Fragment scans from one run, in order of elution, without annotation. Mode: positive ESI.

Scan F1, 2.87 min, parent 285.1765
m/z (Th)     Intensity %
102.0669     25
103.0768     26
133.0874     100
139.1108     32
166.0903     28
188.1026     42
205.0020     26
208.0220     26
210.1153     49
210.1926     24
226.0757     31
247.1414     27
265.2575     43
283.1505     26

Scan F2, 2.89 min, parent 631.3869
m/z (Th)     Intensity %
99.0454      37
125.0613     31
133.0860     72
155.0725     63
177.1126     94
221.1401     46
261.1351     81
305.1591     100
309.1911     40
331.1669     44
349.1877     47
437.2383     46
481.2676     42
587.3301     48

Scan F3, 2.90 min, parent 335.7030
m/z (Th)     Intensity %
133.0861     14
161.0637     6
208.0986     5
230.1132     11
252.1262     6
274.1388     5
305.1572     6
316.1808     19
316.6806     17
317.1824     6
324.6929     8
327.1714     100
327.6734     17
328.1756     9

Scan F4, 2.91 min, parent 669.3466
m/z (Th)     Intensity %
139.0757     44
159.0790     52
185.1024     44
188.9934     48
189.0946     44
271.1057     46
287.1846     52
307.1630     46
355.2391     46
357.6677     100
592.1962     54
602.3267     48
658.8021     46
667.0128     54

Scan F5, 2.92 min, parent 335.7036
m/z (Th)     Intensity %
133.0852     8
208.0996     6
230.1136     11
252.1266     13
274.1384     6
296.1506     6
305.1573     6
316.1811     17
316.6825     14
317.1830     7
324.6938     10
327.1719     100
327.6746     33
328.1747     12

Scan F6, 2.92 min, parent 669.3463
m/z (Th)     Intensity %
128.0852     61
181.0513     100
209.0919     59
222.1143     56
392.6786     59
412.2610     56
483.2131     56
546.5258     63
572.0313     59
604.8375     59
619.0212     81
640.6904     66
653.3280     59
665.6171     59

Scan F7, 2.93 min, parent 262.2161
m/z (Th)     Intensity %
107.0842     8
111.0132     7
127.1105     23
147.0316     15
182.1051     100
183.0740     8
183.1036     8
209.1527     12
214.1192     8
224.1605     10
227.1632     33
229.1682     10
235.0647     18
237.1092     9

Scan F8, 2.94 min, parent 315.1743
m/z (Th)     Intensity %
105.0352     19
123.0196     20
149.0594     100
174.0708     30
177.1098     33
183.0820     29
189.0416     23
205.0873     20
219.1242     29
225.0693     20
226.1055     22
233.0683     77
251.0800     33
307.1789     21

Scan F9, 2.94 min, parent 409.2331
m/z (Th)     Intensity %
113.0275     9
129.0221     11
131.0392     12
147.0309     14
163.1190     8
175.0655     10
193.0685     8
219.0906     18
219.1170     9
231.0651     8
247.0858     100
248.0871     14
265.0944     35
364.2062     8

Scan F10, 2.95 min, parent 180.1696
m/z (Th)     Intensity %
101.0966     11
107.0696     59
119.0546     11
126.0440     10
128.0601     12
129.0230     8
131.0381     6
145.0157     9
145.1237     8
154.0739     31
163.0266     7
163.1327     100
164.1352     19
175.0638     6

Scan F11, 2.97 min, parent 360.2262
m/z (Th)     Intensity %
133.0862     20
163.0747     10
177.1105     11
219.1208     14
230.1152     12
241.1368     15
252.1265     10
305.1543     17
349.1837     100
349.6859     39
350.1876     14
357.1700     11
357.6689     41
358.1755     17

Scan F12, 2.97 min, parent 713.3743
m/z (Th)     Intensity %
191.0683     97
207.0797     70
296.0423     73
299.9377     82
357.2169     73
507.1015     70
607.0744     70
626.8367     79
646.1321     73
654.1365     73
654.3400     100
673.6071     70
678.8857     73
710.5718     76

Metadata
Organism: Homo sapiens
Mass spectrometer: maXis
Sample: material: skin swab
Project: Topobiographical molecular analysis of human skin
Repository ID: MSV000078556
